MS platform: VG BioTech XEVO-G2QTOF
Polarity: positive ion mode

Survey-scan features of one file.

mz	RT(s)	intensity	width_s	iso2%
495.165	285	2.3e2	1	-
202.955	285	1.8e2	2	-
184.985	285	1.7e2	2	-
147.933	285	1.2e2	3	-
439.195	285	3.0e2	2	-
102.033	285	1.8e2	3	-
199.984	285	1.2e2	1	-
158.003	285	2.0e2	2	-
421.186	285	1.5e2	3	-
457.292	285	1.3e2	2	-
182.981	286	1.6e2	1	-
443.309	286	1.4e2	2	-
195.137	286	1.4e2	1	-
783.375	286	1.7e2	1	-
156.991	286	1.4e2	2	-
455.261	286	2.9e2	3	-
453.268	286	2.5e2	1	-
113.964	286	1.6e2	3	-
154.991	286	1.6e2	2	-
381.129	286	1.5e2	1	-
495.160	286	2.3e2	1	-
648.206	286	2.1e2	1	-
187.100	286	1.6e2	1	-
459.281	286	1.3e2	2	-
439.284	286	1.4e2	2	-
170.089	286	3.1e2	3	-
237.144	286	1.9e2	2	-
125.096	286	1.8e2	10	-
163.042	286	1.8e2	1	-
186.956	287	2.8e2	7	-
681.302	287	2.6e2	2	-
141.093	287	2.0e2	5	-
681.315	287	3.6e2	2	-
177.056	287	1.7e2	2	-
199.990	287	1.7e2	2	-
590.282	287	2.4e2	3	-
123.082	287	2.4e2	2	-
311.241	287	1.8e2	2	-
158.001	287	1.7e2	2	-
187.097	287	3.8e2	4	-
569.258	287	3.4e2	2	-
459.308	287	2.2e2	3	-
648.220	287	2.1e2	3	-
472.286	287	1.4e2	2	-
190.958	287	1.2e2	3	-
487.263	288	2.2e2	2	-
209.154	288	1.9e2	2	-
141.090	288	1.8e2	4	-
130.962	288	1.3e2	2	-
177.051	288	2.0e2	1	-
171.990	288	1.6e2	2	-
407.261	288	1.6e2	2	-
170.085	288	1.4e2	2	-
490.285	288	1.3e2	2	-
153.129	288	1.3e2	1	-
170.092	288	3.2e2	2	-
151.076	288	2.9e2	3	-
147.931	288	1.5e2	6	-
624.311	288	1.2e2	1	-
127.037	288	2.2e2	3	-
425.268	288	1.8e2	2	-
187.060	288	1.3e2	3	-
608.287	289	3.5e2	2	-
438.199	289	3.4e2	1	-
489.283	289	3.4e2	2	-
454.261	289	1.4e2	4	-
571.254	289	1.8e2	4	-
624.287	289	3.6e2	3	-
205.070	289	1.8e2	3	-
154.986	289	1.3e2	4	-
139.988	289	1.7e2	3	-
439.200	289	1.7e2	3	-
211.133	289	1.4e2	4	-
127.041	289	1.2e2	4	-
184.988	289	1.2e2	3	-
549.212	291	1.8e2	3	-
457.200	291	1.2e2	4	-
570.249	291	2.5e2	4	-
191.146	291	2.3e2	3	-
442.305	291	1.4e2	4	-
457.287	291	1.3e2	3	-
123.116	291	1.2e2	6	-
130.051	291	1.2e2	4	-
441.311	291	2.4e2	4	-
405.279	291	2.2e2	4	-
537.249	291	1.6e2	3	-
191.140	291	1.6e2	3	-
421.270	291	1.5e2	2	-
153.127	292	2.1e2	2	-
533.219	292	1.3e2	4	-
154.993	292	1.2e2	1	-
245.113	292	1.9e2	2	-
461.242	292	1.8e2	3	-
119.086	292	1.7e2	3	-
141.959	292	1.2e2	2	-
610.309	292	2.2e2	2	-
551.217	292	2.0e2	2	-
504.289	292	1.7e2	2	-
792.337	293	3.0e2	3	-
169.121	293	1.5e2	2	-
135.117	293	3.2e2	3	-
175.148	293	2.7e2	3	-
213.147	293	2.6e2	3	-
378.664	294	1.5e2	1	-
188.959	294	1.4e2	3	-
109.103	294	1.5e2	1	-
155.108	294	1.4e2	3	-
565.218	294	1.6e2	1	-
184.980	295	1.5e2	3	-
467.248	295	1.4e2	2	-
794.363	295	1.3e2	2	-
469.262	295	2.0e2	2	-
567.224	295	3.6e2	1	-
154.990	295	2.6e2	1	-
585.227	295	2.3e2	1	-
130.008	295	1.3e2	3	-
130.965	295	3.5e2	3	-
547.201	295	2.8e2	2	-
549.205	295	2.8e2	2	-
565.208	295	2.4e2	1	-
505.203	295	2.2e2	2	-
487.273	295	1.4e2	2	-
184.985	295	1.4e2	1	-
199.987	295	1.3e2	2	-
163.037	295	3.1e2	1	-
549.225	295	2.3e2	1	-
567.232	295	2.1e2	2	-
197.121	295	1.5e2	1	-
186.979	295	1.3e2	2	-
211.131	295	1.3e2	3	-
603.346	295	1.9e2	1	-
195.135	295	1.8e2	2	-
181.119	295	1.8e2	1	-
455.272	295	1.4e2	2	-
99.077	295	1.3e2	2	-
425.168	295	1.2e2	2	-
186.958	296	2.4e2	2	-
406.276	296	1.3e2	1	-
585.218	296	2.2e2	2	-
182.986	296	1.9e2	12	-
656.394	296	1.7e2	1	-
567.214	296	2.2e2	2	-
677.321	296	2.2e2	2	-
169.124	296	2.0e2	1	-
299.231	296	1.7e2	2	-
585.344	296	1.2e2	4	-
163.039	297	3.2e2	2	-
424.289	297	3.0e2	2	-
792.336	297	3.9e2	5	56
636.303	297	3.0e2	4	-
123.079	298	2.4e2	2	-
379.654	298	1.4e2	2	-
813.343	298	3.2e2	4	-
425.272	298	3.2e2	4	-
424.305	298	1.6e2	3	-
645.368	299	2.7e2	4	-
793.328	299	2.3e2	5	-
460.324	299	2.1e2	4	-
125.097	299	2.0e2	5	-
309.229	299	1.9e2	6	-
626.294	299	1.5e2	4	-
535.237	299	3.2e2	4	-
807.406	299	3.2e2	4	-
825.412	299	2.8e2	3	-
826.425	299	2.7e2	4	-
379.163	299	2.6e2	5	-
406.286	299	2.4e2	6	-
130.968	299	2.3e2	5	-
299.238	299	2.2e2	5	-
789.408	299	2.2e2	4	-
127.037	299	2.0e2	4	-
420.177	299	1.8e2	4	-
366.139	299	1.6e2	5	-
251.183	299	1.5e2	8	-
187.052	299	1.5e2	5	-
576.309	299	1.4e2	4	-
388.159	299	1.3e2	4	-
569.248	301	2.0e2	5	-
807.424	301	1.9e2	4	-
567.224	302	3.0e2	6	-
291.208	302	1.7e2	2	-
171.150	302	1.5e2	8	-
567.240	302	3.1e2	6	-
111.522	302	1.8e2	6	-
109.027	302	1.5e2	2	-
127.040	302	2.5e2	5	-
442.311	302	2.3e2	1	-
169.979	302	2.1e2	5	-
455.265	302	1.9e2	3	-
187.062	302	2.4e2	6	-
509.174	303	1.4e2	7	-
130.007	303	1.2e2	3	-
345.236	303	2.4e2	1	-
794.364	303	2.3e2	6	-
423.277	303	2.3e2	2	-
405.272	303	2.0e2	3	-
205.067	303	2.9e2	2	-
647.279	303	2.0e2	2	-
457.289	303	1.7e2	3	-
754.307	303	1.6e2	1	-
